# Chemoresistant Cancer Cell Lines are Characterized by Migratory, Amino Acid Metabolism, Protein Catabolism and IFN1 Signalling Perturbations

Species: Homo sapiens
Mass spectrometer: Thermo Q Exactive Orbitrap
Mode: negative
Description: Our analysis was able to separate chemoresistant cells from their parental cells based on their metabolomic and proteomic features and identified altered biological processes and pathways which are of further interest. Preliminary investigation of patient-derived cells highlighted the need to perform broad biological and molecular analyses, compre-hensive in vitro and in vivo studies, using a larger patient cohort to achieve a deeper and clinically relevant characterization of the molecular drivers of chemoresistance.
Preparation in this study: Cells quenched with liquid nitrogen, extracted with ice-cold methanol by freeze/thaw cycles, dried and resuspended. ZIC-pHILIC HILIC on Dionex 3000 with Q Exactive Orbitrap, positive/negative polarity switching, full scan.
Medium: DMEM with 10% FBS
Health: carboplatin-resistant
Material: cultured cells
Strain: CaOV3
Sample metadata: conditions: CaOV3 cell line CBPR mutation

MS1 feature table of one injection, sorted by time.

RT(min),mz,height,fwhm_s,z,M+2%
15.78,665.778,1.3e6,14,-,-
15.78,190.955,1.2e6,21,-,-
15.78,537.831,1.1e6,13,-,-
15.78,178.993,1.0e6,7,-,-
15.78,313.954,9.3e5,9,-,-
15.78,653.828,9.2e5,10,-,-
15.78,610.823,8.9e5,14,-,-
15.78,244.965,8.4e5,6,-,-
15.78,992.686,7.0e5,8,-,-
15.78,453.388,6.7e5,11,-,-
15.78,641.824,6.4e5,9,-,-
15.78,189.979,6.2e5,9,-,-
15.78,663.805,6.2e5,4,-,-
15.80,462.867,4.7e6,16,-,-
15.80,114.017,4.5e6,11,-,-
15.80,219.981,3.7e6,9,-,-
15.80,336.895,3.7e6,17,-,-
15.80,247.982,3.2e6,11,-,-
15.80,590.813,3.0e6,15,-,-
15.80,197.999,2.9e6,10,-,-
15.80,481.891,2.7e6,10,-,-
15.80,525.881,1.9e6,11,-,-
15.80,473.858,1.8e6,9,-,-
15.80,325.903,1.4e6,15,-,-
15.80,309.956,1.2e6,10,-,-
15.80,295.405,1.1e6,14,-,-
15.80,504.859,9.1e5,8,-,-
15.80,165.973,8.6e5,16,-,-
15.80,694.806,8.5e5,9,-,-
15.80,284.957,8.3e5,7,-,-
15.80,557.840,7.9e5,15,-,-
15.80,632.794,7.8e5,15,-,-
15.80,537.872,7.5e5,6,-,-
15.80,683.813,7.2e5,11,-,-
15.80,409.885,6.8e5,10,-,-
15.80,601.804,6.6e5,13,-,-
15.80,631.844,6.5e5,8,-,-
15.80,630.830,6.1e5,13,-,-
15.81,229.971,3.9e6,11,-,-
15.81,547.863,3.0e6,10,-,-
15.81,1014.669,2.3e6,11,-,-
15.81,802.740,2.3e6,11,-,-
15.81,158.007,2.1e6,10,-,-
15.81,179.989,1.9e6,10,-,-
15.81,453.849,1.6e6,12,-,-
15.81,507.834,1.4e6,14,-,-
15.81,685.776,1.1e6,8,-,-
15.81,497.880,1.1e6,8,-,-
15.81,163.963,1.0e6,22,-,-
15.81,303.908,9.6e5,7,-,-
15.81,202.952,9.0e5,16,-,-
15.81,451.877,7.6e5,10,2,-
15.81,391.917,7.3e5,8,-,-
15.81,150.962,6.1e5,20,-,-
15.81,149.986,6.1e5,8,-,-
15.81,167.997,5.7e5,11,-,-
15.83,127.897,3.4e6,100,-,-
15.83,443.909,2.8e6,12,-,-
15.83,178.815,2.2e6,35,-,-
15.83,285.953,1.6e6,9,-,-
15.83,549.873,1.5e6,11,-,-
15.83,503.900,1.5e6,9,-,-
15.83,190.943,1.4e6,24,-,-
15.83,180.812,1.2e6,24,-,-
15.83,621.814,1.1e6,12,-,-
15.83,886.724,1.0e6,8,-,-
15.83,1098.651,8.7e5,15,-,-
15.83,145.978,8.5e5,30,-,-
15.83,431.910,8.0e5,12,-,-
15.83,227.201,7.3e5,11,-,-
15.83,379.888,7.1e5,15,-,-
15.83,655.837,6.4e5,11,-,-
15.83,845.783,5.8e5,6,-,-
15.84,231.981,3.8e6,12,-,-
15.84,421.927,2.7e6,11,-,-
15.84,230.936,1.7e6,23,-,-
15.84,176.817,1.3e6,18,-,-
15.84,161.045,1.3e6,43,-,-
15.84,485.853,1.1e6,14,-,-
15.84,674.793,1.0e6,8,-,-
15.84,614.800,8.5e5,18,-,-
15.84,483.899,7.9e5,8,-,-
15.84,537.371,6.7e5,11,-,-
15.84,931.689,6.1e5,14,-,-
15.84,970.685,5.9e5,7,-,-
15.84,442.397,5.8e5,10,-,-
15.84,599.832,5.5e5,10,-,-
15.86,188.017,4.1e6,12,-,-
15.86,166.009,3.3e6,10,-,-
15.86,527.891,1.9e6,11,-,-
15.86,505.909,1.5e6,12,-,-
15.86,368.383,1.5e6,15,-,-
15.86,400.406,8.0e5,10,-,-
15.86,231.059,6.8e5,8,-,-
15.87,337.945,4.4e6,11,-,-
15.87,369.406,2.6e6,11,-,-
15.87,377.938,2.5e6,9,-,-
15.87,126.017,2.1e6,10,-,-
15.87,315.963,1.4e6,10,-,-
15.87,209.999,1.4e6,11,-,-
15.87,422.388,1.2e6,11,-,-
15.87,420.876,1.1e6,15,-,-
15.87,483.929,8.5e5,13,-,-
15.87,576.817,7.8e5,15,-,-
15.87,186.972,6.6e5,36,-,-
15.87,233.981,5.7e5,15,-,-
15.87,355.955,5.5e5,7,-,-
15.89,144.027,4.0e6,12,-,-
15.89,271.974,3.3e6,12,-,-
15.89,246.942,2.0e6,20,-,-
15.89,100.001,1.2e6,26,-,-
15.89,399.945,1.0e6,11,-,-
15.89,411.397,7.9e5,11,-,-
15.89,291.923,6.5e5,16,-,-
15.90,129.017,9.9e5,25,-,-
15.90,924.679,8.9e5,15,-,-
15.90,668.762,8.6e5,16,-,-
15.90,228.907,7.8e5,5,-,-
15.90,207.941,6.9e5,22,-,-
15.90,548.362,6.6e5,9,-,-
15.90,134.973,6.4e5,25,-,-
15.90,1114.625,6.2e5,16,-,-
15.92,145.983,3.9e6,27,-,-
15.92,508.836,8.5e5,16,-,-
15.92,353.919,6.5e5,14,-,-
15.92,188.921,6.4e5,23,-,-
15.92,146.028,6.1e5,21,-,-
15.93,228.955,2.8e6,26,-,-
15.93,335.899,2.2e6,20,-,-
15.93,818.713,8.7e5,20,-,-
15.93,1030.643,8.1e5,20,-,-
15.93,620.783,8.1e5,16,-,-
15.93,567.801,7.6e5,14,-,-
15.93,459.884,7.1e5,5,-,-
15.93,470.855,6.6e5,14,-,-
15.93,512.845,6.5e5,15,-,-
15.93,841.703,6.0e5,11,-,-
15.95,211.999,1.7e6,15,-,-
15.95,96.988,1.5e6,26,-,-
15.95,946.660,1.3e6,17,-,-
15.95,712.752,6.9e5,18,-,-
15.96,734.733,2.1e6,12,-,-
15.96,584.806,1.2e6,15,-,-
15.96,428.863,1.0e6,13,-,-
15.96,534.824,9.5e5,9,-,-
15.96,492.836,8.5e5,16,-,-
15.96,146.979,8.0e5,15,-,-
15.96,90.028,7.5e5,14,-,-
15.96,554.837,6.4e5,10,-,-
15.96,376.370,5.9e5,18,-,-
15.96,565.830,5.7e5,5,-,-
15.98,562.794,2.6e6,18,-,-
15.98,439.854,1.3e6,16,-,-
15.98,185.971,1.0e6,24,-,-
15.98,356.374,8.1e5,15,-,-
15.98,328.058,7.2e5,28,-,-
15.98,179.056,5.5e5,21,-,-
16.00,840.697,3.2e6,16,-,-
16.00,397.863,2.2e6,14,-,-
16.00,461.836,1.2e6,13,-,-
16.00,409.356,8.3e5,15,-,-
16.00,587.801,7.1e5,10,-,-
16.00,283.264,6.5e5,102,-,-
16.00,502.824,5.7e5,15,-,-
16.01,436.849,7.3e5,7,-,-
16.01,545.819,6.6e5,15,-,-
16.01,673.764,5.6e5,15,-,-
16.03,478.841,2.4e6,17,-,-
16.03,606.787,1.6e6,18,-,-
16.03,302.890,1.2e6,15,-,-
16.03,175.024,1.1e6,10,-,-
16.04,481.845,9.3e5,17,-,-
16.04,269.941,8.7e5,20,-,-
16.04,962.634,7.1e5,12,-,-
16.04,630.769,6.4e5,15,-,-
16.04,553.804,5.7e5,5,-,-
16.06,456.860,3.5e6,19,-,-
16.06,856.671,1.8e6,12,-,-
16.06,405.850,1.3e6,9,-,-
16.06,386.872,8.9e5,15,-,-
16.06,477.810,6.8e5,11,-,-
16.06,156.943,6.8e5,5,-,-
16.06,342.882,6.2e5,11,-,-
16.07,394.859,4.3e6,19,1,10
16.07,284.898,1.0e6,10,-,-
16.07,447.841,9.9e5,13,-,-
16.07,469.823,8.6e5,12,-,-
16.09,363.859,3.8e6,15,1,-
16.09,644.743,2.6e6,15,-,-
16.09,383.854,1.7e6,14,-,-
16.09,872.645,9.1e5,13,-,-
16.09,540.842,6.9e5,17,-,-
16.10,538.779,3.8e6,15,-,-
16.10,750.706,1.5e6,11,-,-
16.10,600.780,9.2e5,13,-,-
16.10,455.829,8.1e5,12,-,-
16.10,489.832,7.5e5,11,-,-
16.10,497.819,6.3e5,10,-,-
16.12,216.830,2.8e6,221,-,-
16.12,424.828,2.2e6,13,1,-
16.12,371.846,1.8e6,11,-,-
16.12,622.761,1.2e6,15,-,-
16.12,444.838,6.4e5,11,-,-
16.13,516.797,3.9e6,15,-,-
16.13,328.888,1.9e6,21,-,-
16.13,766.680,1.0e6,13,-,-
16.15,494.815,1.9e6,13,-,-
16.15,434.813,1.8e6,13,-,-
16.15,578.767,1.7e6,14,-,-
16.15,391.840,6.9e5,11,-,-
16.15,474.805,6.0e5,16,-,-
16.15,290.894,6.0e5,20,-,-
16.15,196.900,5.6e5,21,-,-
16.16,472.806,2.6e6,15,-,-
16.16,518.795,6.5e5,10,1,-
16.16,374.877,5.8e5,15,-,-
16.18,266.913,3.1e6,22,-,-
16.18,222.924,2.7e6,20,-,-
16.18,660.717,1.3e6,13,-,-
16.18,638.735,1.2e6,12,-,-
16.18,379.833,1.0e6,9,1,-
16.18,402.846,8.0e5,10,-,-
16.18,556.816,7.0e5,18,-,-
16.18,234.761,6.4e5,8,-,-
16.18,540.778,6.0e5,15,-,-
16.18,421.824,5.8e5,9,-,-
16.19,410.833,3.5e6,14,-,-
16.19,488.777,1.4e6,14,-,-
16.19,413.837,8.0e5,16,1,-
16.19,782.654,6.5e5,11,-,-
16.21,184.929,1.3e6,29,-,-
16.21,333.058,9.9e5,11,-,-
16.21,676.691,9.2e5,10,-,-
16.21,556.751,7.3e5,15,-,-
16.21,594.741,6.7e5,14,-,-
16.21,429.810,6.2e5,10,-,-
16.21,452.822,5.5e5,16,-,-
16.22,510.789,1.5e6,13,-,-
16.22,460.811,5.7e5,6,-,-
16.24,532.770,3.0e6,14,-,-
16.24,472.834,2.7e6,16,-,-
16.24,554.752,2.5e6,13,-,-
16.24,570.726,1.5e6,12,-,-
16.24,140.939,1.2e6,30,-,-
16.24,344.862,1.2e6,15,-,-
16.24,654.708,1.1e6,12,-,-
16.24,572.790,9.5e5,12,-,-
16.24,490.808,8.3e5,5,1,-
16.24,616.754,8.0e5,13,-,-
16.24,550.743,6.2e5,15,-,-
16.24,534.769,6.1e5,12,-,-
16.24,469.167,5.7e5,14,-,-
16.25,161.958,2.0e6,29,-,-
16.25,548.745,2.0e6,15,-,-
16.25,384.815,1.1e6,18,-,-
16.25,390.850,8.5e5,18,-,-
16.25,412.832,6.3e5,18,-,-
16.27,426.807,3.0e6,16,-,-
16.27,466.761,1.2e6,17,-,-
16.27,306.867,1.2e6,18,-,-
16.27,383.112,7.1e5,12,-,-
16.27,232.763,6.2e5,48,-,-
16.28,440.802,8.9e5,17,-,-
16.28,468.794,8.0e5,9,-,-
16.28,346.854,7.0e5,8,-,-
16.28,466.825,6.4e5,19,-,-
16.28,504.753,6.2e5,18,-,-
16.28,428.805,6.1e5,16,-,-
16.30,488.809,2.7e6,16,-,-
16.30,366.869,2.0e6,23,-,-
16.30,224.915,1.1e6,7,-,-
16.30,402.819,7.6e5,10,-,-
16.30,648.701,7.2e5,12,-,-
16.30,632.727,7.1e5,13,-,-
16.30,670.683,5.9e5,16,-,-
16.31,240.889,3.2e6,10,-,-
16.31,156.952,2.6e6,32,-,-
16.31,158.944,1.9e6,9,-,-
16.31,484.766,1.2e6,9,-,-
16.31,280.882,1.2e6,9,-,-
16.31,610.752,8.5e5,9,-,-
16.31,136.962,6.9e5,11,-,-
16.33,244.931,2.9e6,30,-,-
16.33,296.856,1.7e6,12,-,-
16.33,118.951,1.2e6,12,-,-
16.33,340.845,1.1e6,11,-,-
16.33,588.764,9.7e5,16,-,-
16.33,418.793,7.3e5,8,-,-
16.33,218.907,6.3e5,10,-,-
16.34,174.918,4.1e6,12,-,-
16.34,262.877,2.2e6,19,-,-
16.34,378.801,1.4e6,12,-,-
16.34,526.763,1.3e6,16,-,-
16.34,362.828,1.2e6,10,-,-
16.34,221.890,1.1e6,28,-,-
16.34,586.700,9.8e5,15,-,-
16.34,360.835,8.2e5,18,-,-
16.34,462.785,7.8e5,12,-,-
16.36,256.863,3.5e6,15,-,-
16.36,464.762,3.5e6,17,-,-
16.36,306.076,2.6e6,139,-,-
16.36,344.823,2.2e6,21,-,-
16.36,312.830,1.1e6,16,-,-
16.36,180.952,1.1e6,11,-,-
16.36,400.789,9.3e5,19,-,-
16.36,500.740,8.8e5,10,-,-
16.38,564.718,1.5e6,16,-,-
16.38,626.721,9.6e5,14,-,-
16.38,456.776,8.6e5,21,-,-
16.38,346.054,6.6e5,11,-,-
16.38,222.962,5.8e5,10,-,-
16.38,566.717,5.5e5,17,-,-
16.39,308.098,3.8e6,12,1,-
16.39,182.970,1.1e6,12,-,-
16.39,166.996,8.3e5,11,-,-
16.41,196.926,2.2e6,30,-,-
16.41,101.024,2.0e6,12,-,-
16.41,406.823,1.2e6,21,-,-
16.41,544.735,5.7e5,13,-,-
16.42,190.892,3.1e6,33,-,-
16.42,442.780,2.4e6,21,-,-
16.42,356.819,1.4e6,16,-,-
16.42,542.736,1.3e6,18,-,-
16.42,444.779,9.1e5,16,-,-
16.42,516.714,7.8e5,14,-,-
16.42,664.674,6.5e5,16,-,-
16.42,152.936,6.1e5,23,-,-
16.42,434.767,5.5e5,13,-,-
16.44,398.791,3.0e6,21,-,-
16.44,504.783,2.5e6,19,1,38
16.44,134.925,2.0e6,24,-,-
16.44,604.738,1.8e6,17,1,34
16.44,234.881,8.9e5,28,-,-
16.44,376.809,6.4e5,23,-,-
16.45,480.735,2.7e6,17,1,40
16.45,644.691,6.6e5,16,-,-
16.45,602.675,6.2e5,16,-,-
16.47,322.841,2.5e6,28,-,-
16.47,278.851,2.3e6,26,-,-
16.47,680.649,7.0e5,17,-,-
16.48,360.797,2.6e6,30,-,-
16.48,642.693,1.3e6,18,-,-
16.48,394.776,8.6e5,23,-,-
16.48,494.731,6.2e5,24,-,-
16.50,704.693,9.3e5,15,-,-
16.51,382.843,4.4e6,27,-,-
16.51,580.691,1.5e6,13,-,-
16.51,416.763,1.3e6,24,-,-
16.51,582.756,1.2e6,25,-,-
16.51,154.062,1.0e6,58,-,-
16.51,194.907,8.4e5,26,-,-
16.51,294.083,5.7e5,13,-,-
16.51,344.032,5.5e5,124,-,-
16.53,238.898,1.3e6,28,-,-
16.53,274.835,8.8e5,30,-,-
16.53,758.623,7.0e5,35,-,-
16.53,103.003,5.9e5,10,-,-
16.54,520.755,4.6e6,27,-,-
16.54,272.837,3.2e6,36,-,-
16.54,414.765,3.1e6,29,-,-
16.54,522.754,1.8e6,27,-,-
16.54,482.799,1.5e6,21,-,-
16.54,622.710,1.3e6,24,-,-
16.54,384.842,1.0e6,21,-,-
16.56,422.797,2.7e6,26,-,-
16.56,498.711,1.4e6,21,-,-
16.56,598.664,6.7e5,15,-,-
16.56,490.754,6.4e5,11,-,-
16.57,458.754,3.1e6,28,-,-
16.57,351.104,6.1e5,14,-,-
16.57,328.803,6.0e5,18,-,-
16.59,496.709,2.7e6,27,-,-
16.59,596.666,1.4e6,26,-,-
16.60,558.710,2.0e6,26,1,37
16.60,658.667,1.8e6,28,-,-
16.60,720.667,1.4e6,28,1,61
16.60,460.753,1.2e6,29,-,-
16.60,660.664,9.5e5,28,-,-
16.60,478.762,7.4e5,38,-,-
16.60,497.744,7.3e5,8,-,-
16.60,521.757,7.1e5,15,-,-
16.60,479.763,6.7e5,22,-,-
16.60,489.755,6.2e5,18,-,-
16.60,684.710,5.5e5,12,-,-
16.62,620.711,2.7e6,30,-,-
16.62,372.793,1.6e6,38,-,-
16.62,682.712,9.0e5,13,-,-
16.62,133.030,7.7e5,5,-,-
16.62,410.749,7.0e5,31,-,-
16.62,421.802,5.9e5,21,-,-
16.63,98.949,1.1e6,76,-,-
16.63,472.749,1.0e6,42,-,-
16.65,539.732,6.7e5,21,-,-
16.65,439.775,6.4e5,36,-,-
16.65,321.846,6.1e5,32,-,-
16.66,308.882,1.7e6,12,-,-
16.66,270.926,1.2e6,11,-,-
16.66,117.963,8.2e5,77,-,-
16.66,261.909,6.7e5,63,-,-
16.66,232.910,6.1e5,10,-,-
